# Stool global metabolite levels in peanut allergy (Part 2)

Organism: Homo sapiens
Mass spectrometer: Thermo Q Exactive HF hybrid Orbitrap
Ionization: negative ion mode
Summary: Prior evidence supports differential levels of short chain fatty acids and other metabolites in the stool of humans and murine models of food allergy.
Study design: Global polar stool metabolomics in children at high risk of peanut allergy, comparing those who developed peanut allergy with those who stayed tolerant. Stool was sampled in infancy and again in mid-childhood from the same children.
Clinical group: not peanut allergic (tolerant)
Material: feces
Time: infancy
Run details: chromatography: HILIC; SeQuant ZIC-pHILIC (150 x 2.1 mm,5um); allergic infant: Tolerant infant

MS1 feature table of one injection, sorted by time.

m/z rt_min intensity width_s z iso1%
147.065 5.12 1.7e5 14 - -
106.040 5.12 1.6e5 7 - -
244.614 5.12 8.2e4 16 - -
169.098 5.12 7.1e4 10 - -
99.044 5.12 5.3e4 21 - -
357.191 5.12 4.9e4 10 - -
362.226 5.12 4.8e4 7 - -
544.270 5.14 2.6e5 34 2 59
231.134 5.14 2.4e5 41 - -
276.637 5.14 1.8e5 35 - -
138.055 5.14 1.3e5 11 - -
573.272 5.14 1.1e5 5 - -
482.287 5.14 1.0e5 23 - -
261.088 5.14 7.8e4 32 - -
436.200 5.14 6.4e4 8 - -
197.118 5.14 6.3e4 5 - -
193.050 5.14 5.9e4 15 - -
186.077 5.14 5.8e4 15 - -
233.154 5.14 5.6e4 8 - -
289.565 5.14 5.5e4 12 - -
170.094 5.14 5.4e4 12 - -
160.427 5.14 4.5e4 48 - -
298.141 5.14 4.3e4 10 - -
178.046 5.16 2.3e5 18 - -
86.851 5.16 2.2e5 8 - -
166.054 5.16 2.1e5 5 - -
184.061 5.16 2.0e5 33 - -
302.172 5.16 1.4e5 42 - -
165.999 5.16 1.4e5 16 - -
229.071 5.16 8.9e4 27 - -
196.061 5.16 8.7e4 22 - -
222.091 5.16 7.9e4 17 - -
138.019 5.16 7.3e4 7 - -
92.021 5.16 5.7e4 38 - -
210.088 5.16 5.5e4 8 - -
267.657 5.16 5.1e4 14 - -
202.107 5.16 5.0e4 15 - -
537.764 5.16 4.9e4 15 - -
157.123 5.18 1.6e5 43 - -
190.511 5.18 1.5e5 17 - -
193.994 5.18 1.4e5 17 - -
248.023 5.18 1.3e5 15 - -
374.109 5.18 9.5e4 39 - -
180.033 5.18 8.8e4 15 - -
640.159 5.18 8.7e4 30 - -
96.969 5.18 8.2e4 37 - -
193.053 5.18 7.4e4 8 - -
175.060 5.18 5.4e4 5 - -
241.072 5.18 5.3e4 6 - -
129.091 5.18 5.0e4 14 - -
165.999 5.20 2.0e5 13 - -
253.130 5.20 2.0e5 23 1 12
244.112 5.20 1.7e5 48 - -
367.842 5.20 1.4e5 32 3 91
166.058 5.20 9.4e4 29 - -
111.019 5.20 8.1e4 14 - -
85.028 5.20 6.4e4 15 - -
165.040 5.20 6.1e4 18 - -
91.038 5.20 5.4e4 19 - -
86.365 5.20 5.3e4 12 - -
107.884 5.20 5.1e4 15 - -
93.017 5.20 4.7e4 11 - -
96.230 5.20 4.6e4 16 - -
70.699 5.20 3.6e4 16 - -
232.119 5.22 1.7e5 34 - -
299.197 5.22 1.7e5 32 - -
654.801 5.22 1.3e5 32 - -
197.045 5.22 8.4e4 66 - -
357.101 5.22 8.1e4 27 - -
624.308 5.22 7.8e4 14 - -
373.187 5.22 7.3e4 6 - -
243.045 5.22 6.2e4 16 - -
202.127 5.22 6.2e4 15 - -
115.039 5.22 5.6e4 8 - -
175.005 5.22 5.3e4 12 - -
320.077 5.22 5.1e4 36 - -
201.113 5.22 5.1e4 11 - -
129.030 5.25 9.5e4 16 - -
190.017 5.25 6.1e4 15 - -
219.131 5.25 5.8e4 14 - -
130.050 5.25 5.8e4 14 - -
116.071 5.25 5.2e4 21 - -
596.295 5.25 4.5e4 5 - -
351.017 5.27 9.0e4 11 - -
262.571 5.27 8.4e4 12 - -
189.076 5.27 7.9e4 25 - -
219.087 5.27 7.6e4 30 - -
145.050 5.27 6.8e4 11 - -
545.273 5.27 6.6e4 14 - -
149.046 5.27 5.6e4 13 - -
210.125 5.27 4.5e4 11 - -
121.029 5.29 1.2e5 27 - -
90.970 5.29 1.1e5 43 - -
263.077 5.29 8.9e4 15 - -
332.182 5.29 8.0e4 27 - -
229.989 5.29 7.8e4 22 - -
537.262 5.29 7.7e4 16 - -
205.071 5.29 6.6e4 19 - -
174.985 5.29 6.3e4 30 - -
199.097 5.29 6.1e4 7 - -
225.135 5.29 5.8e4 32 - -
286.141 5.29 5.7e4 8 - -
213.124 5.29 5.2e4 12 - -
261.578 5.29 5.1e4 10 - -
133.991 5.32 1.9e5 12 - -
247.155 5.32 1.5e5 37 - -
166.059 5.32 1.3e5 14 - -
154.061 5.32 9.0e4 23 - -
103.998 5.32 8.0e4 8 - -
247.544 5.32 7.9e4 25 - -
392.119 5.32 7.4e4 26 - -
241.108 5.32 7.2e4 41 - -
169.770 5.32 6.9e4 19 - -
123.901 5.32 6.1e4 8 - -
251.103 5.32 5.6e4 11 - -
77.949 5.32 4.2e4 8 - -
100.985 5.34 2.8e5 5 - -
609.146 5.34 1.8e5 77 1 35
147.066 5.34 1.7e5 17 - -
240.036 5.34 1.7e5 17 - -
138.055 5.34 1.2e5 25 - -
529.265 5.34 8.9e4 11 - -
224.056 5.34 7.9e4 21 - -
231.087 5.34 6.8e4 15 - -
114.935 5.34 6.5e4 9 - -
180.033 5.34 5.7e4 13 - -
157.050 5.34 5.1e4 11 - -
263.104 5.34 4.6e4 8 - -
113.024 5.34 4.5e4 10 - -
289.064 5.36 1.3e5 64 - -
153.030 5.36 1.3e5 15 - -
375.177 5.36 1.1e5 42 - -
255.160 5.36 9.5e4 24 - -
175.024 5.36 9.4e4 14 - -
310.177 5.36 8.4e4 33 - -
101.023 5.36 7.3e4 9 - -
646.303 5.36 7.0e4 8 - -
466.292 5.36 6.4e4 14 - -
253.072 5.36 6.2e4 14 - -
211.061 5.36 6.1e4 11 - -
329.183 5.36 5.9e4 57 - -
633.294 5.36 4.5e4 8 - -
417.082 5.36 4.5e4 27 - -
254.152 5.36 4.4e4 46 - -
71.013 5.36 4.3e4 11 - -
96.976 5.36 4.1e4 13 - -
639.156 5.38 2.6e5 44 - -
177.022 5.38 1.3e5 23 - -
251.112 5.38 1.0e5 26 - -
130.086 5.38 7.5e4 31 - -
106.040 5.38 7.2e4 6 - -
88.063 5.38 6.5e4 8 - -
175.097 5.38 5.9e4 7 - -
369.177 5.38 5.7e4 35 - -
167.034 5.38 4.8e4 23 - -
190.050 5.38 4.6e4 6 - -
113.035 5.40 1.8e5 13 - -
169.014 5.40 1.3e5 12 - -
205.978 5.40 1.2e5 17 2 23
121.029 5.40 1.1e5 33 - -
119.035 5.40 1.1e5 17 - -
145.050 5.40 8.7e4 12 - -
122.048 5.40 8.0e4 13 - -
553.772 5.40 7.6e4 15 - -
102.063 5.40 6.6e4 17 - -
139.003 5.40 5.7e4 20 - -
350.172 5.40 5.3e4 16 - -
91.039 5.40 5.2e4 11 - -
624.809 5.40 5.1e4 12 - -
207.077 5.40 4.9e4 22 - -
109.040 5.40 4.9e4 19 - -
146.423 5.40 4.8e4 13 - -
232.139 5.40 4.3e4 6 - -
129.055 5.40 4.1e4 12 - -
217.108 5.40 3.7e4 27 - -
203.092 5.40 3.6e4 20 - -
85.028 5.43 1.1e5 24 - -
123.901 5.43 5.3e4 10 - -
178.548 5.43 5.1e4 20 - -
439.270 5.43 4.7e4 12 - -
118.058 5.43 4.3e4 13 - -
98.023 5.43 3.7e4 12 - -
224.104 5.46 4.3e4 17 - -
175.024 5.48 9.8e4 8 - -
153.030 5.48 6.2e4 11 - -
101.023 5.48 4.6e4 30 - -
275.150 5.48 4.4e4 27 - -
216.124 5.48 4.3e4 16 - -
226.072 5.48 3.9e4 29 - -
125.899 5.48 3.5e4 8 - -
315.109 5.48 3.5e4 15 - -
166.957 5.48 3.4e4 9 - -
178.046 5.50 2.7e5 20 - -
122.000 5.50 7.2e4 8 - -
125.035 5.50 5.6e4 16 - -
341.197 5.50 4.9e4 34 - -
305.072 5.50 4.3e4 11 - -
151.039 5.50 3.7e4 18 - -
125.023 5.50 3.7e4 7 - -
240.098 5.50 3.6e4 9 - -
